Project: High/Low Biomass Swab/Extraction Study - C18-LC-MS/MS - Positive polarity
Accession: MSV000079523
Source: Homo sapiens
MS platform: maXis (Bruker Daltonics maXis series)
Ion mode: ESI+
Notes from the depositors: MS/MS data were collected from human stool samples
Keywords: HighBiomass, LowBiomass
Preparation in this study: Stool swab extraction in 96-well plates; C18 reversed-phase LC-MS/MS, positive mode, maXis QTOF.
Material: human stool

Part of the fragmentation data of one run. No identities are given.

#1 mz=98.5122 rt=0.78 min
87.0035,100  90.9481,42  95.0335,81  96.0090,72

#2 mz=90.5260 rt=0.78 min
76.0126,62  79.0166,94  88.0234,100

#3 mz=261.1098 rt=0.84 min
81.0706,9  105.0386,10  143.1035,19  147.0829,10  172.0869,11  180.0870,10
183.0728,10  191.0753,9  204.0741,9  209.1494,11  221.0777,9  225.1480,10
227.1374,10  227.1625,10  228.2144,10  230.0804,10  233.0726,9  261.1131,100

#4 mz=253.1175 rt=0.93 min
105.0327,10  123.0818,10  127.0505,10  143.1434,10  150.0907,9  165.0712,11
167.0825,10  171.0819,14  173.0641,9  177.1060,9  179.0761,9  188.0863,9
202.0402,10  205.0811,9  217.0686,13  235.1084,14  237.1519,16  253.1214,100

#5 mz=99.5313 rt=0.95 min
97.0266,100

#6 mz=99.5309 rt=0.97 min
88.0253,100  97.0304,88

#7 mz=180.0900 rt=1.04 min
100.0301,33  109.0642,36  111.0142,58  118.0442,49  123.0420,36  135.0565,40
141.0245,35  143.0528,35  143.1057,43  153.0793,49  153.1039,46  155.9485,42
157.0528,41  162.0822,44  166.0533,36  171.0848,88  172.0690,45  180.0921,100

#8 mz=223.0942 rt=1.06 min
111.0478,19  125.0637,22  133.0539,20  142.0464,21  145.0477,25  157.0678,20
158.0586,23  166.0869,29  173.0402,21  177.0992,21  183.0728,24  189.1373,22
193.0565,21  193.0813,33  201.0915,19  207.1073,19  210.1398,21  223.0943,100

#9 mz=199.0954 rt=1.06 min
98.0672,28  99.0451,25  118.0499,25  135.0520,30  139.0751,33  141.0560,50
141.0860,28  153.0916,38  163.0729,27  179.0466,32  179.0786,30  180.0703,42
180.0973,27  188.0760,28  190.0489,34  191.0863,33  192.0853,25  199.0945,100

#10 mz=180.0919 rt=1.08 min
102.0345,31  105.0319,28  107.0882,27  109.0642,26  111.0205,39  123.0405,37
125.0971,40  127.0504,33  148.0490,51  150.0686,32  157.0551,32  160.0461,31
162.1516,28  163.0744,27  171.0841,100  172.0530,27  172.0739,29  180.0921,52

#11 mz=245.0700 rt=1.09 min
100.0540,34  116.0688,54  118.0888,35  123.0816,43  128.1104,34  132.1039,35
137.0980,38  141.0930,43  144.1130,41  150.8270,38  167.0841,100  196.0793,38
200.0891,35  203.1011,37  207.0959,35  215.1000,39  229.1488,45  245.0740,36

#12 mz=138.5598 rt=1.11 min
93.0398,39  93.0694,57  95.0876,42  97.0657,40  108.0306,100  109.0995,42
111.0394,27  111.0813,54  117.0411,58  120.9514,44  121.0413,86  121.9571,46
126.0305,56  126.0482,55  127.0526,48  127.9821,11  128.0580,51  137.0533,37

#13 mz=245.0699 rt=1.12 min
85.0293,83  95.0838,65  102.0887,49  121.9790,55  130.0484,48  132.1054,48
167.0888,61  167.1157,48  171.0863,48  175.0787,50  180.0881,100  181.0499,48
183.0728,48  187.0513,52  217.0743,62  221.0659,81  235.0606,61  245.0691,61

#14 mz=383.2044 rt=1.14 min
125.0614,16  180.0855,18  183.0981,99  187.9796,18  188.0685,57  211.0629,17
213.1095,18  223.0952,100  225.1074,69  239.1796,20  247.0158,18  253.1047,35
271.1383,18  281.1187,18  283.0989,18  283.1256,17  290.0692,17  343.2432,21

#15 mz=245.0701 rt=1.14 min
141.0906,67  143.1045,90  152.0601,53  157.0952,51  160.0695,46  167.0852,58
171.0876,81  179.0944,51  180.0890,85  182.0895,66  187.0845,48  193.0812,49
199.0656,100  212.1504,60  227.0804,49  227.1260,52  236.1299,49  245.0683,80

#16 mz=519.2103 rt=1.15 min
126.0215,17  177.1165,21  188.0703,84  197.0480,18  205.0989,100  206.0997,26
207.1071,26  217.0726,25  223.0983,17  255.0133,17  263.1027,17  282.0795,21
337.1033,24  338.1148,24  357.1613,20  362.1205,18  375.1704,22  405.1083,21

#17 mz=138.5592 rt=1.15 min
93.0302,29  97.0614,38  98.9561,26  109.0394,32  110.0985,21  111.0456,35
111.0812,30  115.9680,26  116.9680,33  117.0383,27  119.0326,21  120.0521,31
121.0411,100  121.0585,26  121.1000,24  121.9714,36  123.0639,26  126.0438,57

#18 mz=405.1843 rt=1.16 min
181.0508,19  188.0690,88  199.0612,46  204.1251,21  205.0951,56  205.1241,19
217.0052,21  217.0728,34  218.0785,37  233.0780,34  245.0678,100  252.1007,22
263.0781,69  265.0768,25  277.0995,26  341.1643,25  359.1757,45  405.1830,22

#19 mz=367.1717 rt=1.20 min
118.0628,12  149.0692,14  160.0947,12  165.0888,17  171.0798,21  183.0982,66
184.1017,16  185.0580,12  188.0705,46  189.0724,27  191.0703,20  201.0745,12
201.0942,14  205.0959,100  206.0959,17  278.1033,12  310.1428,13  365.1383,84

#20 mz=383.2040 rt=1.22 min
107.0862,13  124.0430,13  143.1066,20  181.0857,17  183.0996,80  188.0711,29
188.0920,13  205.0969,21  210.0821,13  221.0925,18  223.0952,100  224.1005,22
225.0748,13  225.1101,62  253.1563,14  305.1284,13  331.2064,14  365.1467,15

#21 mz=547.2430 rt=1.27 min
136.9277,14  163.0820,14  187.0269,14  188.0715,67  198.0609,16  205.0963,49
206.0988,24  248.0921,16  261.1202,14  303.0898,15  335.0639,15  337.1049,100
364.1403,16  365.1385,20  368.1238,16  470.1248,14  501.5504,15  525.9965,17

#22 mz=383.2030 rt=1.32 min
160.9914,10  165.0989,12  183.0991,77  188.0672,13  199.0894,11  205.0986,21
207.1050,11  209.0141,10  221.0791,17  222.1163,9  223.0950,100  224.1000,30
225.0700,10  225.1080,29  277.0895,10  286.0771,12  305.1114,10  381.0890,11

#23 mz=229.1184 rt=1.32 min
92.0642,30  100.0459,28  105.0340,100  118.0839,69  124.0384,27  143.0337,28
149.0606,84  149.1225,29  151.0760,31  169.0462,27  181.0365,28  183.1106,54
185.0660,27  195.1059,35  198.0831,32  209.0946,32  211.0964,55  212.1168,27

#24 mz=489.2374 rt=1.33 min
153.0521,17  169.0234,27  187.0297,22  199.0256,21  199.0642,26  205.1290,17
229.1116,16  244.0902,18  261.1099,18  265.1284,16  279.1219,15  311.1173,38
313.1371,17  317.0719,19  321.1202,15  328.1139,21  329.1279,100  331.1478,33

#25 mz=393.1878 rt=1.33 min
163.9564,14  179.0836,11  180.0888,12  189.0759,12  191.0587,11  199.0615,12
205.0955,18  206.0697,12  207.0269,14  217.0738,14  219.0954,11  233.0784,100
234.0809,15  235.0861,14  341.1650,15  355.0750,12  359.1913,15  377.3219,14

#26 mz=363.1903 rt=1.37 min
133.8970,6  143.1068,9  146.0595,11  159.0935,9  171.0812,7  183.0990,8
188.0708,93  189.0746,17  202.0909,6  204.1026,7  205.0985,100  206.0997,15
211.0690,6  238.0374,8  239.0399,8  239.0968,7  243.0667,8  245.0675,10

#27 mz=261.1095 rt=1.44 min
109.0642,10  130.0575,7  132.1052,15  137.0929,7  143.1047,23  151.1104,9
165.0914,7  167.0810,8  171.0853,66  172.1000,8  180.0904,100  181.0531,15
181.0975,16  183.0970,9  191.0605,7  199.0633,21  217.0434,7  217.0776,13

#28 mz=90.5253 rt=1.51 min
79.0215,79  79.5189,36  87.2528,18  88.0209,100

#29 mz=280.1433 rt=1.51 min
144.1139,30  150.0612,31  180.0907,30  181.0501,61  183.0889,33  191.0890,67
192.0887,39  197.0148,33  200.0873,55  201.0973,100  202.0823,33  210.0619,31
210.1006,30  227.9111,30  256.2563,32  257.0667,42  264.0711,34  277.0734,31

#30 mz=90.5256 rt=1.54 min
81.4901,17  88.0236,100  90.5275,57

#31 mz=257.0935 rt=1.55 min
95.0508,25  114.0959,20  118.0478,22  123.0793,20  125.0977,19  143.1090,38
148.0539,21  155.0758,20  162.0832,20  163.0756,65  170.0777,40  171.0849,60
179.0826,82  180.0922,100  213.0724,30  235.0864,29  239.1522,27  257.0931,65

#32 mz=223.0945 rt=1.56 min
97.9701,16  99.0423,11  111.0792,13  116.0174,13  143.1052,14  154.0550,11
159.9666,11  163.0262,11  165.0941,19  169.0671,11  174.0723,11  188.0779,10
202.0994,15  206.1328,11  213.0609,10  213.1074,12  214.0783,15  223.0965,100

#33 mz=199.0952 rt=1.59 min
97.0657,38  107.0891,24  123.0442,38  127.0818,23  135.0827,39  140.0771,24
143.1100,25  144.0630,22  147.0418,23  157.0729,22  179.0782,40  180.0937,46
181.0852,47  183.0648,33  183.1051,33  187.0868,26  189.0909,26  199.0934,100

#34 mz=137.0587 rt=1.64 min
89.0186,63  91.0542,47  93.0667,40  95.0451,54  96.0518,35  107.0472,56
108.0513,57  108.1236,17  109.0653,50  129.9760,34  137.0594,100

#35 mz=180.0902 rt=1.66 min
105.0325,38  123.0463,73  124.0508,40  131.0502,36  135.0843,35  143.0576,45
144.0594,41  150.0177,38  152.0675,35  152.9957,38  157.0504,43  158.1011,41
161.0874,39  162.0828,73  169.0644,37  170.0776,77  171.0844,100  180.0916,62

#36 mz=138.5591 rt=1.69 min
79.0533,74  80.9471,86  83.0499,89  88.0224,99  93.0686,82  95.0895,82
108.0292,85  110.0714,78  113.9621,62  121.0351,79  121.0627,82  121.1022,100
121.9724,60  123.0772,79  125.0347,78  126.0444,62  129.0210,65  135.0080,83

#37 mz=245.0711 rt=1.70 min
85.0257,43  101.0605,49  137.0975,69  151.0077,47  173.0977,46  174.0697,43
179.0811,97  181.0943,57  184.1153,46  188.0887,44  193.0620,49  199.0640,46
211.1121,46  214.1097,46  216.0685,44  217.0746,98  235.0852,52  245.0715,100

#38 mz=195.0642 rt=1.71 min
89.0569,43  93.0820,46  105.0346,62  148.9915,46  152.0626,58  159.1053,55
165.0838,39  166.0790,41  167.0592,54  176.0679,67  177.0965,100  178.1125,45
178.9934,40  179.0652,45  179.1078,69  185.0445,41  186.0872,41  195.0605,64

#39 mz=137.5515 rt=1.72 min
77.9506,69  79.0180,71  81.0724,97  91.0561,56  93.0360,50  95.0819,47
97.0635,60  97.9905,47  109.0622,66  111.9863,79  116.0045,41  119.0498,59
119.0826,50  121.0389,100  121.0958,63  124.0497,65  126.0508,79  128.0384,85

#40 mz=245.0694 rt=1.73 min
89.0242,45  111.1211,57  128.9918,44  129.0324,45  139.0670,42  151.0753,40
171.0843,42  179.0780,43  180.0777,44  186.1090,46  199.0626,100  211.0487,42
218.0405,45  222.0722,41  223.0718,40  227.1597,40  233.0757,40  242.0819,42

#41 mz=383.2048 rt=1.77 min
149.0789,10  183.0985,55  184.1075,12  197.0708,11  205.0921,10  209.0776,21
223.0628,14  223.0948,99  224.0669,11  224.0991,21  225.0721,27  225.1097,100
226.1108,17  245.0325,12  283.0836,12  289.0983,11  364.1313,11  383.2037,11

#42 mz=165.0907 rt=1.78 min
99.0779,37  105.0101,39  105.0351,43  109.1037,27  111.0624,34  114.0046,36
119.0826,32  121.0979,32  123.0795,37  124.0474,47  124.0858,32  137.0952,49
139.0787,43  141.9824,28  145.0188,29  147.0805,29  153.0670,38  165.0925,100

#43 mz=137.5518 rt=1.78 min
95.0818,72  96.0536,89  97.0284,69  97.0794,100  108.0326,76  110.0464,59
110.1007,26  116.0302,57  116.9615,69  117.0110,65  117.0411,85  118.0045,80
118.9654,30  119.0435,58  120.0739,57  121.0629,59  127.0773,59  129.0414,82

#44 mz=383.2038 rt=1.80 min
177.0939,9  183.0990,51  184.1024,10  188.0724,10  200.0835,11  201.0944,11
219.0780,9  221.0793,13  223.0949,100  224.0980,30  225.0823,15  225.1097,93
294.1369,11  296.0904,10  299.1499,11  329.0679,10  348.1488,11  349.1734,10

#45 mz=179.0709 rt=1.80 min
100.0858,59  109.0435,55  117.0387,62  130.9751,55  132.9782,48  137.0619,100
139.0553,50  139.9570,46  141.0482,42  143.1432,43  147.0396,57  150.0559,41
159.0650,50  159.0851,55  169.0639,44  169.0877,48  170.0758,59  171.0855,95

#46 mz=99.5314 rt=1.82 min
81.0725,100

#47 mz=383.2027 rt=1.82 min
119.0783,15  171.0635,15  181.0835,32  183.0986,100  201.1847,14  207.0698,15
209.0777,19  214.0836,15  221.0803,20  222.0811,18  223.0939,98  225.1099,63
259.1577,14  260.3144,16  277.0899,18  302.1216,16  326.0706,15  337.0175,16

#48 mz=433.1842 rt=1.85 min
105.0318,15  133.0884,14  145.1173,13  158.0837,13  221.8234,13  223.0975,23
224.0972,14  233.0790,100  243.0573,13  244.0627,13  254.0936,19  261.1089,20
262.0817,13  262.1396,14  273.1266,15  299.0743,14  354.1209,14  431.0994,14

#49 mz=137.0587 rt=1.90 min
88.0234,55  92.0586,38  93.0667,50  95.0857,30  96.1043,43  98.9730,49
101.0328,49  109.0642,38  109.1099,16  113.0323,50  116.0002,38  120.0086,54
124.9903,45  126.0439,41  127.0414,56  133.0287,21  135.0473,43  137.0576,100

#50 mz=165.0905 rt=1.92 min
93.0686,38  97.0617,23  105.0325,25  107.0471,26  120.0837,34  122.0273,29
123.0770,29  124.9725,31  131.0183,27  131.0388,22  135.1004,25  137.0960,25
143.0314,26  146.0527,25  147.0772,23  150.1026,23  155.0436,28  165.0926,100

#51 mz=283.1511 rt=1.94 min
105.0345,36  123.0772,34  149.0680,26  165.0892,39  173.0297,28  189.0552,25
192.0714,27  209.1236,28  212.0835,26  223.0887,41  236.2461,25  242.0941,25
243.0541,25  250.1474,25  265.1399,33  267.0372,25  267.1646,26  283.1542,100

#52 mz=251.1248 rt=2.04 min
122.0712,14  128.0090,11  143.1027,11  157.1010,25  183.0512,10  184.0990,11
186.0736,13  189.1016,10  192.0769,12  204.0655,10  211.0947,18  220.0809,18
220.1208,12  230.1677,11  232.0901,19  233.1166,12  242.0724,10  251.1257,100

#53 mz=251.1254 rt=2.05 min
103.0411,12  139.0381,13  157.0653,10  158.0438,11  174.0354,12  183.1024,13
190.0296,12  190.1091,11  207.1072,11  212.0809,13  218.0375,11  227.0664,11
234.0784,14  235.0974,15  240.0464,13  241.0775,11  245.0605,11  251.1247,100

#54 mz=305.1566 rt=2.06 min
95.0837,15  99.0818,18  103.0936,16  122.0295,15  137.0581,29  170.0508,17
171.0608,17  183.1077,15  184.1072,25  206.0861,27  225.0491,16  226.0839,16
239.0597,15  263.1447,15  277.0732,16  289.0678,17  295.0990,15  305.1583,100

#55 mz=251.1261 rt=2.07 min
99.0422,12  111.0456,8  115.0663,8  120.0826,9  128.0383,8  137.0562,10
139.0406,13  163.0498,7  175.0677,9  179.0758,7  184.0721,8  231.0403,8
234.1138,15  235.0588,8  235.0949,9  240.0446,7  249.1013,11  251.1264,100

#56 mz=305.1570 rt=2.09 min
106.0476,12  114.0555,12  123.1119,12  137.0601,35  145.0453,11  169.0463,11
183.0996,17  185.0850,16  201.1506,11  215.0629,13  217.0717,12  219.0132,18
220.0855,21  225.0775,12  230.0773,13  253.1340,12  275.0613,12  305.1567,100

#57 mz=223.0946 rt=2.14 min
81.0687,7  97.9746,6  99.0441,7  109.0661,7  109.1014,7  139.1090,6
147.1141,6  153.0619,6  183.0618,7  188.0367,7  203.0589,6  203.1263,8
204.9353,6  211.1061,7  212.2574,8  213.0721,6  213.0953,7  223.0945,100

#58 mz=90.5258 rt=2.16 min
79.0178,45  88.0226,100  88.4585,10  90.5236,43

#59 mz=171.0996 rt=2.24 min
107.0846,9  109.1015,8  111.0760,9  123.9521,9  124.0834,13  125.0986,16
126.0951,7  129.0548,8  134.9779,8  137.0415,8  139.0504,8  142.0581,13
147.0490,10  153.0939,10  154.0918,11  161.0469,8  168.0550,9  171.0999,100

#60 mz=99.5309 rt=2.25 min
81.0723,100  89.9551,69
